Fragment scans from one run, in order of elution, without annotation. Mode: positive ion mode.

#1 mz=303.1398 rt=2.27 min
{102.0639, 11}  {113.0598, 8}  {227.2088, 11}
{241.1528, 8}  {259.0577, 11}  {279.0437, 8}
{287.0275, 10}  {287.9948, 9}  {301.1406, 8}
{303.1415, 100}

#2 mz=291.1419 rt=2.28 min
{171.0200, 10}  {173.0844, 7}  {175.0965, 8}
{244.9738, 8}  {249.8681, 8}  {259.1140, 27}
{260.1266, 15}  {261.9775, 7}  {279.1187, 7}
{291.1388, 100}

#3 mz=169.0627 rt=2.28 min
{124.9882, 9}  {125.0326, 6}  {127.9855, 5}
{131.0316, 13}  {141.0909, 5}  {145.0002, 6}
{147.0500, 6}  {149.9830, 9}  {160.0565, 100}
{169.0641, 34}

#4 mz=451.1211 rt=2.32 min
{123.0762, 9}  {149.0191, 10}  {192.8986, 10}
{331.1747, 23}  {332.1742, 20}  {371.1630, 11}
{389.1392, 9}  {391.0875, 9}  {449.1377, 13}
{451.1212, 100}

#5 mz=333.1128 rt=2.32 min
{140.0387, 7}  {163.9782, 7}  {196.0419, 9}
{220.0411, 8}  {231.0935, 11}  {248.0305, 7}
{252.0144, 8}  {265.0784, 6}  {327.9710, 8}
{333.1148, 100}

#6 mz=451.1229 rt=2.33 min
{206.0754, 5}  {223.0748, 4}  {273.0833, 5}
{310.0843, 6}  {311.0803, 5}  {331.1725, 11}
{332.1763, 6}  {389.9641, 4}  {393.1790, 4}
{451.1246, 100}

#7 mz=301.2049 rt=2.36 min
{89.0592, 23}  {133.0856, 28}  {177.1118, 13}
{195.1237, 3}  {239.1480, 3}  {283.1747, 100}
{284.1784, 14}  {285.1789, 3}

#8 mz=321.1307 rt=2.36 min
{261.1315, 9}  {319.1366, 100}  {321.1335, 11}

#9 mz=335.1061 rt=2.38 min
{135.1150, 3}  {161.0644, 3}  {177.0399, 6}
{207.0588, 3}  {233.0714, 9}  {251.0777, 9}
{265.0958, 4}  {275.1057, 6}  {333.1143, 100}
{335.1068, 67}

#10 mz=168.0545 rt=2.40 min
{84.9591, 4}  {100.0349, 3}  {125.9834, 4}
{126.0424, 14}  {132.0398, 2}  {139.0516, 14}
{139.0806, 2}  {148.0593, 5}  {159.0325, 2}
{168.0543, 100}

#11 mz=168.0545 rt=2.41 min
{84.9616, 6}  {114.9710, 4}  {117.0361, 8}
{126.0442, 10}  {139.0522, 10}  {144.9756, 5}
{146.0454, 5}  {147.0355, 4}  {149.0242, 5}
{168.0542, 100}

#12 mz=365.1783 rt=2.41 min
{91.0503, 3}  {221.0820, 2}  {251.0838, 7}
{259.0795, 2}  {307.0695, 4}  {321.1167, 6}
{347.1669, 36}  {348.1714, 11}  {363.1580, 7}
{365.1786, 100}

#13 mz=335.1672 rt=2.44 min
{162.0455, 4}  {196.1677, 4}  {216.0879, 4}
{227.2056, 4}  {275.1150, 8}  {275.8533, 4}
{303.1451, 31}  {312.9385, 4}  {333.1138, 52}
{335.1660, 100}

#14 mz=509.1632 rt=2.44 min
{177.1141, 4}  {185.0115, 4}  {226.1062, 4}
{243.0531, 4}  {273.3187, 4}  {287.1350, 5}
{327.2108, 5}  {423.1632, 6}  {475.5172, 4}
{509.1631, 100}

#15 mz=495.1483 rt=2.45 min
{257.1602, 3}  {327.1502, 4}  {375.2056, 18}
{376.2069, 3}  {386.0629, 4}  {406.0891, 3}
{412.3221, 5}  {493.1296, 4}  {493.1822, 9}
{495.1485, 100}

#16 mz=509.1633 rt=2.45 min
{135.0182, 3}  {145.0547, 4}  {251.9332, 4}
{289.0359, 4}  {303.0280, 4}  {307.2509, 3}
{313.0609, 3}  {321.1819, 3}  {327.1373, 6}
{509.1645, 100}

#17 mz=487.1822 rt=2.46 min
{103.0477, 10}  {193.0654, 10}  {207.0511, 19}
{233.0694, 11}  {365.1855, 10}  {393.2092, 100}
{409.1794, 25}  {423.2238, 17}  {440.7216, 11}
{487.1823, 57}

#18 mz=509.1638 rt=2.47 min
{167.0734, 5}  {200.0635, 5}  {224.1122, 5}
{283.1635, 5}  {349.1924, 5}  {398.2086, 5}
{429.1673, 6}  {489.0847, 7}  {505.2305, 7}
{509.1646, 100}

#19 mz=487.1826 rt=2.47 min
{145.1017, 16}  {179.1202, 16}  {207.0526, 31}
{233.0687, 30}  {251.0783, 23}  {393.2115, 100}
{394.1994, 20}  {407.1974, 18}  {409.1695, 19}
{487.1814, 72}

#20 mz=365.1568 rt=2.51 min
{233.0684, 3}  {275.1094, 2}  {305.1590, 6}
{363.1627, 97}  {365.1587, 100}

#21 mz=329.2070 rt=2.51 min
{89.0594, 92}  {90.0632, 5}  {133.0857, 100}
{134.0882, 10}  {177.1118, 39}  {178.1157, 6}
{221.1389, 8}  {239.1491, 7}  {283.1726, 8}
{327.2015, 86}

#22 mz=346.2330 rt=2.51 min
{89.0595, 46}  {133.0858, 48}  {134.0896, 4}
{177.1123, 21}  {221.1376, 5}  {239.1489, 4}
{327.2017, 100}  {328.2041, 33}  {329.2056, 5}
{344.2287, 5}

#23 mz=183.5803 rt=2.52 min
{97.9668, 5}  {100.9901, 12}  {122.0415, 6}
{126.0442, 17}  {139.0514, 37}  {145.0186, 11}
{148.0591, 19}  {161.0645, 100}  {162.0662, 8}
{163.0280, 15}

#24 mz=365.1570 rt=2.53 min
{305.1562, 14}  {306.1618, 2}  {363.1625, 100}
{365.1596, 10}

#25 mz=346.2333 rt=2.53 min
{89.0593, 41}  {133.0856, 43}  {177.1123, 18}
{183.0788, 3}  {221.1391, 4}  {283.1775, 4}
{327.2011, 100}  {328.2048, 29}  {329.2062, 6}
{344.2271, 6}

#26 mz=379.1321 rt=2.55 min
{207.0513, 4}  {233.0746, 3}  {251.0840, 4}
{277.0962, 3}  {319.1386, 14}  {320.1305, 3}
{321.1165, 2}  {377.0645, 2}  {377.1409, 100}
{379.1315, 68}

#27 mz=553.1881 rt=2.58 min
{89.0582, 10}  {143.0319, 11}  {283.1768, 8}
{371.0592, 10}  {416.9907, 9}  {473.1930, 14}
{523.0184, 9}  {550.1871, 9}  {551.1988, 9}
{553.1898, 100}

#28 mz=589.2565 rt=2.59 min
{262.0960, 10}  {323.0886, 12}  {350.1819, 10}
{393.2065, 18}  {437.2358, 11}  {438.2414, 10}
{439.1609, 10}  {465.1222, 10}  {483.1900, 14}
{589.2577, 100}

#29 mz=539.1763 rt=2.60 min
{109.0078, 8}  {129.9453, 7}  {142.9403, 7}
{167.0013, 9}  {222.0951, 6}  {256.0915, 8}
{419.2243, 8}  {439.2675, 7}  {523.2641, 11}
{539.1755, 100}

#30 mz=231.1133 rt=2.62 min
{143.0738, 33}  {146.0371, 10}  {146.0583, 16}
{157.0874, 14}  {158.0974, 100}  {159.1017, 25}
{168.0805, 17}  {188.0717, 21}  {207.0149, 11}
{214.0867, 25}

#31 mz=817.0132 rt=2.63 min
{238.9814, 8}  {240.9831, 8}  {416.9932, 6}
{417.9914, 9}  {419.0029, 100}  {420.0084, 21}
{420.9489, 5}  {421.0005, 83}  {422.0088, 19}
{422.9999, 27}

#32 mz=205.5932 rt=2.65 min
{124.9904, 4}  {139.0500, 10}  {145.0163, 20}
{148.0569, 11}  {152.0578, 6}  {161.0658, 64}
{162.0682, 7}  {163.0252, 20}  {183.0779, 100}
{189.0425, 20}

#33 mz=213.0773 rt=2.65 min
{147.0356, 25}  {148.0337, 9}  {161.0645, 17}
{169.0510, 17}  {182.0607, 20}  {189.0455, 11}
{191.0680, 17}  {203.1236, 11}  {205.0147, 10}
{213.0771, 100}

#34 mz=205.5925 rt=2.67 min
{126.0427, 8}  {139.0525, 8}  {145.0152, 12}
{147.0818, 9}  {161.0638, 76}  {163.0285, 25}
{174.0736, 13}  {183.0774, 100}  {189.0423, 34}
{196.0937, 8}

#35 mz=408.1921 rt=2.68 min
{349.1839, 49}  {350.1870, 9}  {408.1919, 100}

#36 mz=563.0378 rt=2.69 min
{271.0326, 8}  {293.0141, 100}  {294.0169, 12}
{295.0110, 11}  {311.0257, 7}  {481.2585, 22}
{482.2651, 6}

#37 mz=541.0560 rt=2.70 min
{116.0282, 2}  {156.0112, 42}  {157.0158, 2}
{158.0076, 2}  {271.0317, 100}  {272.0330, 11}
{273.0300, 7}

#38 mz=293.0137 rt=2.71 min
{87.0448, 7}  {143.0258, 5}  {165.1454, 5}
{173.9992, 5}  {179.0786, 6}  {203.0542, 6}
{224.0733, 22}  {265.0753, 5}  {271.8457, 7}
{293.0131, 100}

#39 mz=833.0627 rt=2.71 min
{293.0136, 100}  {294.0151, 14}  {295.0097, 7}
{311.0211, 2}  {563.0388, 15}  {564.0458, 5}
{565.0386, 3}

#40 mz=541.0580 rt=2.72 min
{108.0437, 6}  {156.0107, 44}  {157.0167, 3}
{271.0321, 100}  {271.1147, 4}  {272.0350, 18}
{273.0264, 6}  {459.2722, 6}

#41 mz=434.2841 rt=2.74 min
{89.0595, 38}  {133.0857, 39}  {177.1122, 20}
{221.1392, 8}  {265.1635, 3}  {371.2270, 4}
{415.2539, 100}  {416.2574, 20}  {417.2592, 5}
{432.2804, 30}

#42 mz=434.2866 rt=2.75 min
{89.0593, 39}  {133.0857, 42}  {177.1122, 22}
{221.1381, 6}  {227.1040, 5}  {265.1627, 3}
{415.2538, 100}  {416.2569, 22}  {417.2592, 5}
{432.2801, 28}

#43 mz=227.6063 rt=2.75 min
{139.0528, 10}  {145.0163, 26}  {148.0581, 18}
{161.0648, 49}  {163.0274, 28}  {183.0779, 54}
{189.0431, 20}  {196.0877, 9}  {205.0915, 100}
{207.0515, 51}

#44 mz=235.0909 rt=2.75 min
{138.0331, 15}  {139.0479, 14}  {146.0404, 16}
{147.0375, 17}  {160.0455, 53}  {161.0432, 15}
{178.9988, 15}  {192.7955, 16}  {213.0753, 16}
{235.0880, 100}

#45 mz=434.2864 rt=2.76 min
{89.0594, 33}  {133.0856, 38}  {177.1121, 20}
{221.1386, 8}  {227.1042, 4}  {371.2287, 4}
{415.2539, 100}  {416.2568, 22}  {417.2599, 5}
{432.2804, 31}

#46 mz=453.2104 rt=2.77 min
{393.2086, 12}  {451.2144, 100}  {453.2110, 18}

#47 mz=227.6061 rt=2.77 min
{139.0508, 14}  {145.0191, 18}  {161.0645, 46}
{163.0260, 21}  {181.0367, 7}  {183.0784, 30}
{189.0441, 18}  {205.0908, 100}  {206.0921, 10}
{207.0532, 28}

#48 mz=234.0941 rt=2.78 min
{126.0421, 6}  {146.0415, 6}  {148.0560, 6}
{152.0596, 8}  {161.0663, 19}  {163.0262, 7}
{183.0799, 15}  {205.0926, 8}  {207.0546, 5}
{234.0937, 100}

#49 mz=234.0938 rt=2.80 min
{147.0396, 6}  {161.0638, 8}  {168.0519, 7}
{183.0786, 15}  {189.0418, 8}  {205.0870, 13}
{207.0561, 8}  {212.0744, 6}  {217.0646, 6}
{234.0945, 100}

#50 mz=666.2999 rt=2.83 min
{295.8428, 5}  {413.1255, 6}  {462.0390, 5}
{566.3624, 6}  {569.1884, 8}  {569.3149, 100}
{570.3154, 21}  {571.3122, 11}  {585.2801, 9}
{663.2856, 10}

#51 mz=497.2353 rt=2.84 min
{495.2396, 91}  {497.2364, 100}

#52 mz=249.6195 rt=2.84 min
{145.0173, 25}  {161.0668, 19}  {163.0266, 36}
{174.0727, 29}  {183.0773, 35}  {189.0433, 13}
{205.0917, 55}  {207.0542, 37}  {227.1038, 100}
{233.0707, 55}

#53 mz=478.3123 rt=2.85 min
{89.0593, 44}  {133.0858, 46}  {177.1118, 24}
{221.1386, 8}  {249.1172, 5}  {265.1632, 4}
{459.2802, 100}  {460.2835, 22}  {461.2849, 5}
{476.3069, 52}

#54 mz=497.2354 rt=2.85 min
{437.2343, 4}  {495.2412, 100}  {497.2368, 62}

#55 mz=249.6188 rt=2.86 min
{139.0517, 18}  {161.0658, 38}  {163.0295, 16}
{174.0737, 13}  {183.0801, 22}  {189.0423, 26}
{205.0915, 24}  {207.0534, 21}  {227.1035, 100}
{233.0707, 35}

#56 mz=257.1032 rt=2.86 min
{89.0576, 11}  {138.0331, 15}  {146.0433, 15}
{147.0369, 62}  {160.0428, 16}  {182.0598, 22}
{204.0721, 20}  {205.0191, 19}  {222.0164, 15}
{257.1049, 100}

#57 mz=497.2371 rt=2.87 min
{437.2350, 11}  {438.2402, 2}  {495.2409, 100}
{497.2401, 10}

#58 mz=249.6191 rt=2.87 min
{145.0177, 12}  {161.0670, 38}  {181.0372, 10}
{183.0783, 29}  {189.0452, 33}  {196.0835, 18}
{205.0915, 27}  {207.0527, 23}  {227.1040, 100}
{233.0701, 22}

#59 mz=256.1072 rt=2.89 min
{146.0456, 18}  {161.0629, 19}  {163.0282, 18}
{168.0564, 26}  {174.0728, 19}  {183.0756, 46}
{205.0937, 48}  {207.0507, 21}  {233.0698, 26}
{256.1042, 100}

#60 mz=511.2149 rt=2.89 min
{393.2142, 5}  {451.2209, 6}  {452.2201, 2}
{453.2026, 2}  {509.2202, 100}  {511.2134, 40}

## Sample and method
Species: Homo sapiens
Acquired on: maXis impact HD
Study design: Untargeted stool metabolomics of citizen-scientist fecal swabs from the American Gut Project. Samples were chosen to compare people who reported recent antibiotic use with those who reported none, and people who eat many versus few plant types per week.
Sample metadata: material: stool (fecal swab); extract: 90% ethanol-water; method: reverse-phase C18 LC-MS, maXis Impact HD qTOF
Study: American Gut Phase 1 - Metabolomics
MassIVE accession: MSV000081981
